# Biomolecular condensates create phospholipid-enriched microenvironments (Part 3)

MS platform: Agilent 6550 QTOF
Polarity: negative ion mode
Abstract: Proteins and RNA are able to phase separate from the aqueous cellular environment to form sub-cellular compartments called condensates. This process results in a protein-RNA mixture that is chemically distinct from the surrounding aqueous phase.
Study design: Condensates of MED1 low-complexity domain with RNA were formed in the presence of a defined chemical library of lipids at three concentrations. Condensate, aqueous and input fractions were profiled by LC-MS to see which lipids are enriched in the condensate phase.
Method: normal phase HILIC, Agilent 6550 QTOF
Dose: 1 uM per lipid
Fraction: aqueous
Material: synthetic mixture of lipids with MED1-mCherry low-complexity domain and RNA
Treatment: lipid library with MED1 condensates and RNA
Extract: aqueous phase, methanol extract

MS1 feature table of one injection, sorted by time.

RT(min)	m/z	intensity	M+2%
0.31	944.939	2.9e3	-
0.33	938.932	3.2e3	-
0.36	988.927	2.5e3	-
0.46	1094.928	3.5e3	-
0.49	1044.931	3.9e3	-
0.61	356.007	3.9e4	-
0.61	330.025	3.7e4	-
0.61	100.934	3.3e4	-
0.61	284.000	3.1e4	-
0.63	431.087	4.0e4	-
0.63	389.072	4.0e4	-
0.64	195.906	3.4e4	-
0.66	157.123	3.1e4	-
0.66	171.139	2.9e4	-
0.68	72.993	4.1e4	-
0.68	329.033	3.4e4	-
0.69	226.994	2.8e4	-
0.69	154.948	2.7e4	-
0.71	448.031	4.1e4	-
0.71	130.993	4.1e4	-
0.71	373.008	3.8e4	-
0.71	352.217	3.2e4	-
0.71	220.989	3.2e4	-
0.71	272.065	3.0e4	-
0.71	170.992	2.9e4	-
0.71	143.108	2.9e4	-
0.73	215.067	3.3e4	-
0.73	277.180	3.1e4	-
0.73	192.991	3.0e4	-
0.74	138.985	4.0e4	-
0.74	143.082	3.5e4	-
0.74	138.020	3.3e4	-
0.76	199.170	2.9e4	-
0.76	244.989	2.8e4	-
0.78	100.004	3.6e4	-
0.78	223.134	3.4e4	-
0.88	102.951	3.5e4	-
0.89	342.944	4.1e4	-
1.02	585.269	3.4e4	-
1.04	421.941	3.3e4	-
1.09	609.328	3.5e4	-
1.11	433.106	2.6e4	-
1.12	323.169	3.2e4	-
1.16	282.040	3.0e4	-
1.17	410.161	3.1e4	-
1.17	234.989	2.6e4	-
1.17	625.239	2.3e4	-
1.19	162.914	3.2e4	-
1.19	298.034	2.7e4	-
1.19	328.895	2.7e4	-
1.19	340.045	1.8e4	-
1.19	307.158	1.7e4	-
1.21	244.989	2.0e4	-
1.21	326.992	1.9e4	-
1.21	425.038	1.5e4	-
1.22	183.033	3.6e4	-
1.22	194.990	3.5e4	-
1.22	197.049	2.4e4	-
1.22	276.994	2.4e4	-
1.22	982.992	2.2e4	-
1.22	211.027	1.7e4	-
1.22	359.001	1.7e4	-
1.22	180.990	1.5e4	-
1.24	155.002	4.1e4	-
1.24	174.005	4.0e4	-
1.24	201.040	3.9e4	-
1.24	103.999	3.8e4	-
1.24	461.107	3.6e4	-
1.24	199.061	3.0e4	-
1.24	226.979	2.9e4	-
1.24	218.986	2.9e4	-
1.24	185.014	2.9e4	-
1.24	140.986	2.9e4	-
1.24	130.993	2.7e4	-
1.24	196.982	2.6e4	-
1.24	226.994	2.5e4	-
1.24	164.002	2.4e4	-
1.24	490.991	2.4e4	-
1.24	199.027	2.2e4	-
1.24	447.093	2.1e4	-
1.24	373.010	1.9e4	-
1.24	192.992	1.8e4	-
1.24	259.002	1.7e4	-
1.24	343.006	1.5e4	-
1.24	235.953	1.5e4	-
1.24	473.011	1.4e4	-
1.24	423.011	1.4e4	-
1.25	475.064	3.1e4	-
1.25	245.986	2.6e4	-
1.25	433.074	2.3e4	-
1.25	340.005	2.1e4	-
1.25	475.123	2.0e4	-
1.25	309.003	1.7e4	-
1.25	349.007	1.4e4	-
1.27	765.367	2.5e4	-
1.27	273.132	1.9e4	-
1.29	664.307	3.9e4	-
1.29	737.328	3.1e4	-
1.29	241.144	2.0e4	-
1.29	191.000	1.6e4	-
1.30	422.229	3.9e4	-
1.30	935.979	3.8e4	-
1.30	580.214	3.8e4	-
1.30	1035.994	2.0e4	-
1.30	257.939	2.0e4	-
1.30	206.012	1.7e4	-
1.30	356.171	1.7e4	-
1.32	183.004	4.1e4	-
1.32	630.206	3.4e4	-
1.32	935.307	3.0e4	-
1.32	562.224	2.8e4	-
1.32	714.301	2.4e4	-
1.32	310.174	1.5e4	-
1.32	115.004	1.4e4	-
1.34	249.997	2.6e4	-
1.34	818.486	2.4e4	-
1.34	351.042	2.1e4	-
1.34	931.038	1.7e4	-
1.35	234.989	3.5e4	-
1.35	218.965	1.8e4	-
1.37	479.223	3.3e4	-
1.37	596.333	3.3e4	-
1.37	57.975	2.4e4	-
1.37	564.344	2.4e4	-
1.37	250.146	1.9e4	-
1.37	588.256	1.6e4	-
1.37	674.254	1.6e4	-
1.37	273.096	1.5e4	-
1.39	835.294	2.7e4	-
1.39	572.261	1.8e4	-
1.40	415.007	3.2e4	-
1.40	397.001	2.0e4	-
1.42	530.250	3.0e4	-
1.42	285.061	1.4e4	-
1.44	519.180	3.5e4	-
1.44	187.097	2.4e4	-
1.44	134.995	1.8e4	-
1.44	193.087	1.7e4	-
1.44	185.013	1.6e4	-
1.45	486.227	3.7e4	-
1.45	700.435	3.1e4	-
1.45	280.151	2.9e4	-
1.45	535.246	2.8e4	-
1.45	214.970	2.3e4	-
1.45	303.994	1.7e4	-
1.45	356.038	1.5e4	-
1.45	639.087	1.3e4	-
1.47	374.244	3.3e4	-
1.47	351.047	3.2e4	-
1.47	323.996	3.2e4	-
1.47	551.241	3.0e4	-
1.47	355.061	2.7e4	-
1.47	365.246	2.5e4	-
1.47	520.025	2.4e4	-
1.47	362.172	2.2e4	-
1.47	154.015	1.7e4	-
1.49	305.189	4.2e4	-
1.49	337.232	3.8e4	-
1.49	271.228	3.7e4	-
1.49	545.186	3.6e4	-
1.49	157.124	3.4e4	-
1.49	329.187	3.3e4	-
1.49	514.172	2.6e4	-
1.49	359.199	2.0e4	-
1.49	313.165	1.8e4	-
1.49	655.202	1.8e4	-
1.50	121.030	4.1e4	-
1.50	331.150	4.0e4	-
1.50	386.283	3.6e4	-
1.50	347.198	2.9e4	-
1.50	314.067	2.7e4	-
1.50	463.217	2.7e4	-
1.50	341.269	2.6e4	-
1.50	343.134	2.2e4	-
1.50	309.966	2.2e4	-
1.50	132.900	2.0e4	-
1.50	436.281	1.9e4	-
1.50	354.008	1.9e4	-
1.50	321.009	1.8e4	-
1.50	361.144	1.6e4	-
1.52	307.969	4.0e4	-
1.52	420.177	3.7e4	-
1.52	313.238	3.6e4	-
1.52	349.211	3.1e4	-
1.52	346.158	2.5e4	-
1.52	311.221	2.4e4	-
1.52	285.207	2.3e4	-
1.52	241.143	2.0e4	-
1.52	327.253	1.8e4	-
1.52	488.236	1.8e4	-
1.52	343.006	1.3e4	-
1.54	402.277	4.1e4	-
1.54	324.061	3.4e4	-
1.54	418.272	2.2e4	-
1.54	315.253	2.1e4	-
1.54	601.191	2.1e4	-
1.54	329.036	2.0e4	-
1.54	300.010	1.8e4	-
1.54	404.062	1.6e4	-
1.54	201.994	1.4e4	-
